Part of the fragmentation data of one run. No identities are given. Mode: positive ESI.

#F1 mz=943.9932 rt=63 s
[194.1171:8]
[431.4404:10]
[613.8927:8]
[674.0118:8]
[720.0550:10]
[751.5297:10]
[756.0960:8]
[792.1169:8]
[805.0540:9]
[943.9898:100]

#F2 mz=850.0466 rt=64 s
[441.0397:12]
[444.0092:12]
[487.9919:12]
[571.9784:15]
[593.0370:18]
[598.5613:14]
[604.8997:12]
[720.1835:13]
[808.0001:100]
[809.0143:19]

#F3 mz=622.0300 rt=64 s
[337.0994:12]
[368.3994:11]
[399.0690:10]
[413.0142:11]
[414.8334:11]
[440.9988:15]
[455.9391:12]
[455.9870:13]
[540.0058:29]
[622.0287:100]

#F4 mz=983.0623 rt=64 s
[257.1410:13]
[311.1414:8]
[534.1319:12]
[559.9662:10]
[647.8911:10]
[658.4101:9]
[703.3827:8]
[823.8691:9]
[922.0070:100]
[923.0132:27]

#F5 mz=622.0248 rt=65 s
[366.9611:12]
[439.0744:13]
[454.0135:15]
[463.0594:12]
[466.9683:15]
[475.9914:17]
[477.9975:22]
[480.8273:15]
[540.0034:18]
[622.0295:100]

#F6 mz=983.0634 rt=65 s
[314.1702:12]
[643.9467:10]
[710.3972:13]
[736.8536:12]
[792.9520:11]
[865.3188:10]
[873.0135:10]
[922.0159:100]
[923.0024:16]
[924.0214:16]

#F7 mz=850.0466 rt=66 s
[355.0667:14]
[415.0886:12]
[447.7845:10]
[455.9500:16]
[607.5018:11]
[629.4999:16]
[634.0719:13]
[808.0005:100]
[808.9907:30]
[809.0618:11]

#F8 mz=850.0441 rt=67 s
[316.0584:19]
[463.2029:16]
[598.9559:21]
[616.7516:16]
[620.5682:13]
[643.6624:14]
[721.1477:12]
[808.0026:100]
[808.2275:13]
[809.0080:30]

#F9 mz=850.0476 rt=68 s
[294.1209:12]
[316.9959:13]
[377.1560:11]
[494.9831:10]
[575.7803:12]
[585.7354:11]
[669.9712:13]
[701.1348:11]
[807.9940:100]
[809.0037:23]

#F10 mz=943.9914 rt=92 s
[385.9778:8]
[587.4243:9]
[669.0591:8]
[679.9008:11]
[690.9523:10]
[706.6855:14]
[718.4285:10]
[722.0294:9]
[725.2025:11]
[943.9911:100]

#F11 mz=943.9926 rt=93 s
[185.0387:9]
[535.0811:11]
[624.6915:11]
[670.8475:11]
[700.2478:11]
[720.4672:9]
[747.8813:9]
[759.9268:11]
[765.9645:10]
[943.9899:100]

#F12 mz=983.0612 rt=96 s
[511.9301:11]
[534.9657:14]
[614.0023:11]
[670.9587:12]
[727.6192:13]
[768.0312:15]
[851.1299:11]
[922.0114:100]
[922.1158:17]
[923.0007:26]

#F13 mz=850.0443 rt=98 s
[332.0747:14]
[482.9406:10]
[587.2438:10]
[597.8192:10]
[600.7604:8]
[617.1201:9]
[651.7427:9]
[740.0527:12]
[807.9997:100]
[808.1481:10]

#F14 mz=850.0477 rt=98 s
[316.9158:10]
[435.0837:8]
[454.8363:7]
[528.0012:8]
[593.0098:8]
[625.9485:10]
[662.1622:12]
[675.9956:8]
[807.9988:100]
[809.0102:11]

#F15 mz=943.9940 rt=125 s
[336.0626:9]
[523.9670:12]
[531.1255:8]
[600.1437:9]
[648.0186:9]
[697.0344:8]
[714.5045:8]
[746.2191:12]
[760.7902:9]
[943.9948:100]

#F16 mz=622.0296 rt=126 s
[268.9035:13]
[318.9400:14]
[334.9359:13]
[336.9313:10]
[373.9666:10]
[459.1098:11]
[461.0843:11]
[540.0130:28]
[558.0632:10]
[622.0295:100]

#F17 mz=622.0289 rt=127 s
[352.0196:9]
[374.3855:8]
[374.8470:8]
[413.2551:9]
[445.9150:8]
[455.4260:11]
[539.9968:25]
[558.0264:18]
[560.4444:8]
[622.0326:100]

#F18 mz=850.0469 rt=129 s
[227.1183:10]
[290.2029:10]
[509.9799:9]
[546.7562:10]
[584.6078:13]
[669.5851:12]
[700.9572:10]
[716.8355:10]
[808.0040:100]
[809.0003:23]

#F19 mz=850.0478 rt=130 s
[265.1366:10]
[305.0493:11]
[327.2341:12]
[481.1078:11]
[500.1484:11]
[538.0562:13]
[664.2328:13]
[807.9996:100]
[808.9954:19]
[844.7851:10]

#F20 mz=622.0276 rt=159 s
[292.9488:10]
[345.1514:10]
[378.1469:9]
[411.0111:10]
[415.0561:12]
[463.8969:11]
[528.0256:12]
[528.1767:10]
[539.9972:16]
[622.0276:100]

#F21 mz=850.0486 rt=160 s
[321.9568:20]
[341.1368:12]
[341.1670:15]
[425.1470:18]
[427.1592:14]
[504.4275:15]
[578.8183:12]
[711.1189:15]
[808.0061:100]
[809.0048:43]

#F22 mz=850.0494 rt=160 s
[246.0472:13]
[342.9574:18]
[515.1982:12]
[562.7638:11]
[574.0942:13]
[602.3283:20]
[611.8779:16]
[657.1482:14]
[676.9818:11]
[808.0002:100]

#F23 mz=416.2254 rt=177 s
[216.1246:100]
[221.1197:11]
[226.9063:12]
[243.1392:18]
[244.1598:14]
[273.1696:16]
[279.0827:13]
[386.1078:11]
[400.1893:19]
[414.2039:14]

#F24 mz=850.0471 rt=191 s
[228.0246:13]
[244.0797:13]
[257.1551:14]
[464.0930:12]
[507.9763:12]
[609.1253:13]
[659.4525:12]
[698.0675:15]
[807.9979:100]
[809.0060:23]

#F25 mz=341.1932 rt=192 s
[197.1735:14]
[257.1249:10]
[257.2679:8]
[273.0490:10]
[276.2012:8]
[301.1667:9]
[322.1639:8]
[323.1837:8]
[339.2118:9]
[341.1921:100]

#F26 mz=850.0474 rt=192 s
[501.5768:11]
[527.0844:11]
[547.9738:18]
[638.1163:11]
[655.9656:11]
[703.1245:13]
[748.2200:11]
[770.7182:11]
[808.0030:100]
[810.0067:11]

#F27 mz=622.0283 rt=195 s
[360.0745:18]
[390.4387:14]
[396.0679:17]
[414.0055:17]
[443.5446:13]
[478.0003:15]
[503.0424:14]
[540.0085:29]
[541.0131:14]
[622.0229:100]

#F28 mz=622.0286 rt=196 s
[267.0304:12]
[268.0821:11]
[313.9286:14]
[353.9605:11]
[361.1161:12]
[449.1510:14]
[507.0732:12]
[539.9995:20]
[554.0416:13]
[622.0326:100]

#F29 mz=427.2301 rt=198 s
[216.1202:32]
[263.1529:17]
[264.1071:18]
[269.1480:16]
[285.9492:16]
[309.1713:16]
[368.1251:17]
[409.1846:16]
[425.2120:17]
[427.2292:100]

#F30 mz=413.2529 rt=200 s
[209.0910:12]
[235.0539:13]
[283.0916:14]
[302.1120:15]
[315.1949:12]
[325.1884:14]
[341.2650:12]
[359.1559:19]
[411.2322:31]
[413.2534:100]

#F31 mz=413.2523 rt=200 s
[203.0802:11]
[234.0730:8]
[310.0219:10]
[312.1074:9]
[312.1933:9]
[323.1310:8]
[375.0092:10]
[411.1951:14]
[411.2236:13]
[413.2505:100]

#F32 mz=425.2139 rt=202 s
[177.1012:44]
[187.1512:29]
[211.1150:33]
[231.1040:33]
[254.1494:31]
[264.9216:40]
[278.1536:37]
[341.1540:33]
[383.2390:45]
[423.1986:100]

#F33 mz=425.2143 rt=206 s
[227.0613:11]
[235.1464:14]
[239.1503:14]
[250.1418:18]
[265.0814:15]
[269.1866:10]
[314.0738:10]
[370.1796:16]
[407.2052:16]
[425.2129:100]

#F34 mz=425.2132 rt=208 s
[198.0742:38]
[264.0073:30]
[273.0884:25]
[275.0302:23]
[307.1495:23]
[354.9727:31]
[365.2284:73]
[383.2349:30]
[423.2044:31]
[425.2175:100]

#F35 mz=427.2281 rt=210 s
[191.0348:14]
[201.0190:14]
[213.0928:15]
[278.0883:14]
[353.1093:14]
[365.2304:36]
[366.2300:24]
[409.2284:40]
[425.2232:18]
[427.2312:100]

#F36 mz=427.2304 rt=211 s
[206.0074:20]
[231.0161:18]
[282.0714:17]
[321.0190:19]
[365.2274:35]
[366.2267:34]
[393.1781:18]
[409.2177:48]
[425.2163:87]
[427.2323:100]

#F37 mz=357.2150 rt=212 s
[195.1101:21]
[202.1074:37]
[216.1209:100]
[245.0368:15]
[258.1035:15]
[273.1914:16]
[274.1534:17]
[275.0447:15]
[313.0762:18]
[324.2159:18]

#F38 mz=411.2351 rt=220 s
[185.1100:13]
[224.1139:15]
[281.1383:13]
[324.0510:13]
[349.2353:100]
[350.2320:19]
[351.2151:15]
[394.2169:14]
[409.2219:36]
[411.2362:53]

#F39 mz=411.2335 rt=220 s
[213.1695:14]
[314.1017:13]
[339.2326:17]
[349.2343:100]
[350.2375:35]
[351.2206:15]
[356.9814:13]
[357.1698:13]
[366.2444:13]
[409.2209:25]

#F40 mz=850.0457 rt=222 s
[324.2220:13]
[333.9964:10]
[360.1525:10]
[391.1226:10]
[500.0650:11]
[526.9122:10]
[557.2613:10]
[689.0565:12]
[807.9989:100]
[809.0167:11]

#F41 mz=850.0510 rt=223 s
[269.1277:15]
[485.1698:16]
[513.2449:14]
[574.1618:16]
[609.6296:14]
[614.2006:16]
[627.1926:23]
[794.9423:15]
[807.9966:100]
[808.9844:23]

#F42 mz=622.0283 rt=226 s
[194.1498:13]
[241.0715:15]
[251.9448:12]
[331.9544:10]
[345.3595:12]
[361.2210:15]
[420.9791:13]
[472.2688:11]
[540.0045:16]
[622.0251:100]

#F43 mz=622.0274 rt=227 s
[313.1035:13]
[382.1533:11]
[528.2293:11]
[540.0060:15]
[558.0277:13]
[575.1770:10]
[583.2857:9]
[605.2631:10]
[613.3622:9]
[622.0275:100]

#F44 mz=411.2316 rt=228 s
[211.1047:62]
[237.1164:58]
[259.0024:58]
[261.0726:62]
[284.0319:68]
[292.8683:61]
[333.1415:59]
[359.2418:100]
[363.2354:70]
[390.2001:68]

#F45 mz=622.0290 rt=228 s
[199.0922:12]
[318.9426:15]
[331.6860:15]
[351.1863:18]
[414.8000:14]
[465.7357:13]
[480.8979:15]
[540.0120:12]
[558.2256:13]
[622.0251:100]

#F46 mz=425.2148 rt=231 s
[173.0605:16]
[194.0751:16]
[271.1675:17]
[308.1465:17]
[319.8618:16]
[359.2025:17]
[368.8491:23]
[379.1476:18]
[423.2063:16]
[425.2141:100]

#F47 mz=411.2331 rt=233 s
[175.1437:6]
[195.1134:5]
[211.0688:7]
[251.1493:5]
[261.1071:5]
[271.1399:6]
[290.8174:6]
[295.1481:5]
[409.2242:18]
[411.2356:100]

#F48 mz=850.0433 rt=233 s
[310.7664:16]
[357.1920:15]
[475.0020:16]
[487.3177:16]
[587.3463:18]
[647.2325:20]
[658.6008:16]
[664.4553:15]
[808.0054:100]
[812.5506:15]

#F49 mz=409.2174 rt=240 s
[176.0714:10]
[223.1461:11]
[242.9515:9]
[245.1622:12]
[261.1239:9]
[290.9738:9]
[320.1851:8]
[329.1754:9]
[407.2161:9]
[409.2209:100]

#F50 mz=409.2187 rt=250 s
[182.0691:13]
[201.0380:11]
[213.1461:11]
[221.1623:11]
[246.9251:17]
[272.1686:11]
[303.0202:18]
[366.2431:18]
[407.2139:13]
[409.2172:100]

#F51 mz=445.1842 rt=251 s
[175.0527:22]
[185.0945:18]
[226.9060:20]
[232.1398:22]
[314.1840:18]
[343.1967:22]
[352.0798:19]
[385.1610:18]
[427.2846:17]
[445.1798:100]

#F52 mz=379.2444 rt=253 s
[191.0480:6]
[197.1406:5]
[201.0218:4]
[215.0766:4]
[219.1156:4]
[238.9579:5]
[271.1701:4]
[306.9850:4]
[363.0208:4]
[379.2466:100]

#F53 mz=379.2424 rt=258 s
[191.0829:13]
[209.1208:43]
[211.1479:16]
[233.0776:14]
[256.0878:12]
[261.1394:14]
[294.9727:14]
[319.2070:13]
[331.0179:12]
[379.2442:100]

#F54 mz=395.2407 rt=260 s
[177.0881:9]
[196.1310:11]
[209.1268:12]
[245.1487:9]
[316.0370:14]
[332.2083:10]
[349.8294:9]
[367.2495:9]
[393.2398:9]
[395.2383:100]

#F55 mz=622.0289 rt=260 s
[199.0742:12]
[260.0973:13]
[375.2236:15]
[391.2274:18]
[397.1781:12]
[489.2515:18]
[508.3421:11]
[540.0004:14]
[588.1488:13]
[622.0317:100]

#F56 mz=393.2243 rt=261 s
[175.1096:17]
[207.1138:16]
[209.0906:18]
[211.1480:13]
[250.9164:15]
[279.1153:15]
[349.2312:31]
[351.2112:14]
[373.2066:16]
[393.2201:100]

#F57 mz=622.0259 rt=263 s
[192.0444:17]
[253.0186:20]
[290.1281:25]
[348.7642:17]
[424.0982:17]
[439.3447:18]
[446.3547:17]
[483.2174:20]
[540.0018:35]
[622.0291:100]

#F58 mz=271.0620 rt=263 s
[210.0492:11]
[248.0668:9]
[255.0889:4]
[268.8967:9]
[271.0587:100]

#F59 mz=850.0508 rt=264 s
[253.1514:20]
[335.0601:16]
[457.1375:17]
[464.1233:21]
[528.2623:17]
[619.0660:17]
[627.6189:18]
[689.3704:15]
[807.9927:100]
[808.9762:21]

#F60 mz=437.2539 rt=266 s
[283.0673:11]
[288.1609:11]
[314.2279:20]
[321.9905:14]
[325.7002:11]
[359.2212:13]
[370.1389:17]
[377.2255:100]
[378.2339:26]
[437.2535:47]

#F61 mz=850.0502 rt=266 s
[314.1836:14]
[494.2180:11]
[500.0049:11]
[501.0436:11]
[503.1973:18]
[516.3704:13]
[644.6763:11]
[751.2410:14]
[808.0059:100]
[809.0228:21]

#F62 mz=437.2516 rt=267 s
[198.0797:21]
[203.1798:20]
[239.1981:15]
[280.1554:14]
[362.0241:14]
[372.2174:13]
[377.2295:100]
[378.2336:29]
[435.2391:22]
[437.2533:33]

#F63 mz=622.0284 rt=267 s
[325.1736:13]
[374.9703:13]
[385.0585:18]
[456.0132:12]
[474.1914:13]
[502.1227:12]
[540.0024:20]
[583.2787:12]
[620.3679:12]
[622.0265:100]

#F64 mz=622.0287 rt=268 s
[196.0818:19]
[257.0705:18]
[298.1364:14]
[309.1638:14]
[357.0304:15]
[380.0938:16]
[445.7066:17]
[540.0196:15]
[562.2592:19]
[622.0222:100]

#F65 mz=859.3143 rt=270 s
[177.0517:4]
[191.1777:4]
[271.0564:4]
[283.0919:11]
[346.2036:3]
[435.1531:3]
[441.1525:100]
[442.1609:18]
[443.1588:8]
[451.1855:3]

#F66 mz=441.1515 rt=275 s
[181.0456:20]
[197.0983:14]
[211.1554:5]
[217.1109:7]
[283.0926:19]
[283.1374:6]
[381.1257:6]
[388.0346:5]
[413.1578:6]
[441.1460:100]

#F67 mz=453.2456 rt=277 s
[177.0481:15]
[209.1115:12]
[210.1386:14]
[227.1404:16]
[261.1177:13]
[267.2246:12]
[292.9733:13]
[345.2050:85]
[405.2217:100]
[406.2278:30]

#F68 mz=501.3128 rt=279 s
[183.1189:21]
[227.1051:21]
[285.1029:24]
[345.1364:33]
[346.1343:25]
[383.1468:32]
[441.3089:21]
[443.1644:100]
[444.1664:45]
[501.3085:25]

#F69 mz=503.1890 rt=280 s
[245.1479:10]
[263.1103:7]
[285.1120:13]
[345.1353:8]
[443.1678:100]
[444.1688:22]
[445.1730:10]
[483.3090:8]
[485.3266:12]
[503.1933:92]

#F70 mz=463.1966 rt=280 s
[181.0973:27]
[191.1133:20]
[199.1103:91]
[200.1235:25]
[217.1171:44]
[225.1654:19]
[227.1066:100]
[245.1140:51]
[324.9217:19]
[445.3112:20]

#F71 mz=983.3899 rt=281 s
[443.1617:12]
[480.9484:9]
[503.1877:100]
[504.1960:21]
[589.2374:8]
[621.0132:9]
[702.2797:10]
[703.5081:8]
[797.3069:9]
[921.9899:22]

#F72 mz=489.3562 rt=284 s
[185.0935:20]
[203.1468:32]
[229.1593:18]
[255.1716:19]
[310.1941:19]
[377.1848:19]
[381.2674:19]
[409.2691:20]
[487.3345:100]
[489.3531:57]

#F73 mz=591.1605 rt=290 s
[191.0665:13]
[237.0729:28]
[241.0852:14]
[284.9422:13]
[371.1937:14]
[531.1348:19]
[533.1440:16]
[552.4294:14]
[555.2614:13]
[591.1583:100]

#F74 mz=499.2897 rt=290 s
[189.1319:7]
[229.1556:7]
[249.1490:8]
[272.1356:7]
[296.0019:8]
[301.1782:8]
[345.0014:8]
[378.1694:7]
[454.9460:8]
[499.2856:100]

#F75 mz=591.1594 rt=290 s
[237.0706:55]
[259.1014:27]
[427.1775:19]
[443.1796:19]
[479.2301:19]
[531.1411:50]
[533.1376:30]
[555.1844:20]
[571.2687:22]
[591.1633:100]

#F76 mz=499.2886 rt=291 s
[263.1304:21]
[266.1599:26]
[294.1171:19]
[296.2480:23]
[321.2501:21]
[445.2834:26]
[469.3194:19]
[478.3582:21]
[497.2828:35]
[499.2892:100]

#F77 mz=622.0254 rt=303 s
[189.0900:60]
[287.1638:68]
[290.9426:56]
[312.9289:61]
[324.1981:59]
[345.1425:56]
[367.1046:69]
[473.1804:65]
[475.0024:64]
[539.9949:100]

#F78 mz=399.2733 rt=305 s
[182.1056:23]
[189.1634:19]
[199.1508:100]
[205.1605:23]
[211.1463:16]
[213.1610:26]
[217.1605:32]
[243.2064:25]
[267.0882:20]
[285.2159:22]

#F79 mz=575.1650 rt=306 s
[167.0840:3]
[235.0678:5]
[237.0730:9]
[282.0865:3]
[360.1279:3]
[479.1621:8]
[515.1427:100]
[516.1462:20]
[517.1406:35]
[518.1461:12]

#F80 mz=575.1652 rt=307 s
[189.0612:6]
[189.1600:6]
[197.0617:6]
[201.0093:6]
[237.0723:14]
[479.1580:12]
[515.1419:100]
[516.1484:39]
[517.1418:38]
[518.1500:11]

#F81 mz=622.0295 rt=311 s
[195.0721:15]
[196.1099:14]
[298.1796:21]
[369.0381:18]
[377.7171:15]
[456.1845:14]
[471.9012:21]
[540.0037:19]
[553.2833:16]
[622.0285:100]

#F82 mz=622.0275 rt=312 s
[215.1452:21]
[311.0370:19]
[317.0995:17]
[400.0499:16]
[426.0581:18]
[443.0320:16]
[540.0067:35]
[563.1284:17]
[603.2212:17]
[622.0271:100]

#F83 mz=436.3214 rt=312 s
[184.0675:7]
[219.1028:7]
[238.1613:6]
[253.1111:7]
[262.0301:7]
[292.2311:6]
[338.8389:9]
[375.2213:8]
[376.2171:12]
[436.3207:100]

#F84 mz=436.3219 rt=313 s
[177.0917:7]
[243.1546:7]
[281.1549:8]
[297.2191:7]
[336.1209:7]
[364.6598:9]
[375.2161:12]
[388.2097:7]
[397.1804:7]
[436.3235:100]

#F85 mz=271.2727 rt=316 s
[208.1615:11]
[214.9737:11]
[231.1190:9]
[240.2296:100]
[241.2339:37]
[254.2475:13]
[255.0168:5]
[256.2713:11]
[262.0547:9]

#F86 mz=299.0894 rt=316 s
[187.1514:14]
[193.0117:67]
[195.0281:100]
[210.1054:15]
[211.0203:14]
[220.8468:15]
[222.1091:10]
[248.1018:15]
[281.1158:13]
[295.0554:14]

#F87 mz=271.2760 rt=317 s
[197.0871:10]
[240.2307:100]
[241.2350:32]
[243.0291:15]
[256.2620:50]

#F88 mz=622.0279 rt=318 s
[181.1242:12]
[203.0262:19]
[265.0610:12]
[288.1228:12]
[351.1831:11]
[353.1765:13]
[523.6355:12]
[540.0069:15]
[566.2534:15]
[622.0251:100]

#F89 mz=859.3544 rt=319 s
[212.9923:13]
[315.1205:24]
[409.1627:55]
[410.1722:30]
[413.1577:25]
[473.1730:100]
[474.1742:16]
[546.5905:13]
[655.2137:11]
[699.4723:12]

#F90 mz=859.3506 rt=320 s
[315.1225:11]
[397.0133:11]
[409.1623:95]
[410.1666:34]
[411.1692:10]
[471.3071:10]
[473.1755:100]
[474.1826:48]
[586.9844:10]
[732.9610:8]

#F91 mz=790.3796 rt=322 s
[267.1197:20]
[313.1573:21]
[387.1871:53]
[388.1834:33]
[389.1725:14]
[405.2541:29]
[409.1619:100]
[410.1684:21]
[654.1995:16]
[681.6957:14]

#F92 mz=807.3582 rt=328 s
[315.1211:7]
[387.1973:5]
[409.2733:6]
[413.2666:6]
[415.1704:100]
[416.1727:32]
[417.1754:15]
[433.2674:7]
[532.7421:5]
[757.3526:6]

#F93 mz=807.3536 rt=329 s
[283.1420:10]
[288.9017:9]
[315.1211:20]
[357.0107:8]
[413.2660:11]
[415.1715:100]
[416.1750:21]
[465.1507:9]
[566.4562:8]
[691.7466:8]

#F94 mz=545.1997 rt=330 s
[233.1515:11]
[327.1205:15]
[328.1757:10]
[329.0930:6]
[387.1381:12]
[425.1576:13]
[426.1625:7]
[485.1761:55]
[486.1712:20]
[545.1967:100]

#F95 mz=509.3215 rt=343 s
[195.1426:20]
[261.0689:13]
[261.1418:15]
[282.9824:14]
[285.0477:15]
[351.0428:15]
[449.2312:19]
[468.2899:13]
[498.0627:15]
[509.3163:100]

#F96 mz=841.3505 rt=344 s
[297.1006:16]
[386.2439:5]
[387.1960:6]
[409.1748:19]
[410.1713:13]
[455.1679:100]
[456.1707:26]
[490.1090:6]
[533.0957:6]
[573.2015:7]

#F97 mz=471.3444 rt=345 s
[227.1088:11]
[235.0660:11]
[243.1700:15]
[275.1855:13]
[305.2579:12]
[306.9934:12]
[397.0190:11]
[409.1693:27]
[453.3400:17]
[471.3447:100]

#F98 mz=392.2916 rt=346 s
[175.0171:10]
[179.0381:8]
[185.1278:9]
[202.0984:15]
[204.9239:12]
[271.1665:11]
[293.0358:8]
[332.2082:10]
[345.0809:11]
[392.2926:100]

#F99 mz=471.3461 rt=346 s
[189.1623:12]
[192.1117:13]
[231.1750:17]
[285.2209:16]
[289.2032:12]
[409.1703:18]
[412.2142:12]
[413.0960:15]
[453.3416:17]
[471.3432:100]

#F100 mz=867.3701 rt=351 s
[278.1582:6]
[308.0823:7]
[437.1961:30]
[453.1658:100]
[453.4490:6]
[454.1729:24]
[455.1688:9]
[476.6734:8]
[492.2257:6]
[586.1503:6]

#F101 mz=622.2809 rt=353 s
[383.1973:32]
[417.3376:32]
[442.2188:36]
[464.1113:35]
[470.3240:35]
[562.2493:39]
[562.2892:47]
[585.0608:36]
[588.2806:33]
[622.2766:100]

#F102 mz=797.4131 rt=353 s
[281.2333:17]
[409.1783:20]
[528.2703:20]
[563.0196:17]
[572.2505:17]
[625.7099:17]
[713.0238:17]
[722.1998:17]
[795.4272:24]
[797.4048:100]

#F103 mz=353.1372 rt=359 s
[176.0090:30]
[179.0386:8]
[191.0335:100]
[192.0349:18]
[202.0288:7]
[203.0355:21]
[221.0812:10]
[269.0686:6]
[280.0707:28]
[302.1423:9]

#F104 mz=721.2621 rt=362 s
[226.0232:8]
[308.0458:9]
[322.7538:8]
[334.1392:8]
[335.0881:17]
[337.1046:90]
[338.1024:10]
[407.1463:100]
[408.1472:52]
[499.1468:8]

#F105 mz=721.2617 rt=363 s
[245.0314:11]
[267.0877:12]
[293.2216:10]
[337.1035:92]
[338.1071:25]
[407.1489:100]
[408.1527:41]
[409.1503:11]
[531.2297:12]
[645.1679:12]

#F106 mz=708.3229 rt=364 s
[269.1886:15]
[306.0392:18]
[323.0977:15]
[323.1349:14]
[489.2220:16]
[555.0257:15]
[588.2655:25]
[648.2920:44]
[650.3004:17]
[708.3224:100]

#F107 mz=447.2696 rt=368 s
[168.1004:18]
[190.0495:21]
[236.1548:18]
[273.2701:20]
[327.2323:35]
[374.9554:17]
[387.2503:100]
[388.2491:32]
[429.1194:39]
[447.2737:26]

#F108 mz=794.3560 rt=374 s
[221.0249:22]
[385.9419:23]
[538.1589:26]
[600.4665:23]
[614.0272:31]
[706.2287:25]
[734.3521:51]
[735.3276:31]
[773.2257:22]
[794.3571:100]

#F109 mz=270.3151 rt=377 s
[226.0553:10]
[230.1497:9]
[253.7225:4]
[260.9169:14]
[270.3181:100]

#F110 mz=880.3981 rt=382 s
[195.1044:17]
[377.2043:22]
[437.2367:19]
[478.2923:17]
[552.5198:18]
[599.3146:24]
[694.8115:19]
[820.3812:31]
[821.3727:27]
[880.3895:100]

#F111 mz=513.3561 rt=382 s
[173.0958:11]
[197.1652:13]
[287.1844:18]
[299.2078:15]
[314.2252:15]
[369.1496:12]
[382.0914:11]
[481.3271:100]
[482.3351:26]
[495.5818:12]

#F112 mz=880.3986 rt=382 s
[318.2136:19]
[365.2718:16]
[387.1737:15]
[513.3558:16]
[588.0333:16]
[611.8188:16]
[619.2410:15]
[769.1462:14]
[820.3782:35]
[880.4067:100]

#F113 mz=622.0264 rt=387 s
[192.9693:13]
[257.1973:14]
[309.1928:21]
[328.0796:13]
[446.1997:17]
[448.2019:13]
[458.7800:14]
[540.0099:16]
[619.3344:21]
[622.0255:100]

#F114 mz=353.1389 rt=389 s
[179.0295:23]
[200.1047:15]
[208.0668:14]
[216.0391:14]
[221.0801:42]
[249.0756:100]
[280.9163:18]
[335.1982:20]
[336.1926:11]
[351.1227:14]

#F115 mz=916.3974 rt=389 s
[244.1002:87]
[320.1663:100]
[324.0066:73]
[409.2718:77]
[564.1935:75]
[565.2592:79]
[669.1506:81]
[729.0061:72]
[817.2097:71]
[873.0652:88]

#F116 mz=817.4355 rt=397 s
[181.1051:19]
[198.0987:20]
[199.1488:18]
[201.0548:37]
[201.1283:16]
[215.1052:40]
[243.1021:100]
[285.2228:36]
[341.1367:29]
[365.1278:16]

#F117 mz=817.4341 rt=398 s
[199.1167:27]
[227.1762:38]
[243.1005:100]
[245.0815:18]
[401.1558:38]
[413.2686:18]
[484.7242:19]
[519.1593:18]
[555.8549:25]
[690.2886:20]

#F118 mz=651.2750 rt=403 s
[205.0459:50]
[216.0803:14]
[233.0794:24]
[247.1274:16]
[248.1369:16]
[428.1772:11]
[441.1858:13]
[445.7682:10]
[457.1774:25]
[651.2767:100]

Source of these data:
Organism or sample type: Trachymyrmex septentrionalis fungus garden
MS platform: maXis
Method: C18 reversed phase, ESI, maXis Q-TOF
Extract: dichloromethane/methanol
Material: fungus garden
Dataset: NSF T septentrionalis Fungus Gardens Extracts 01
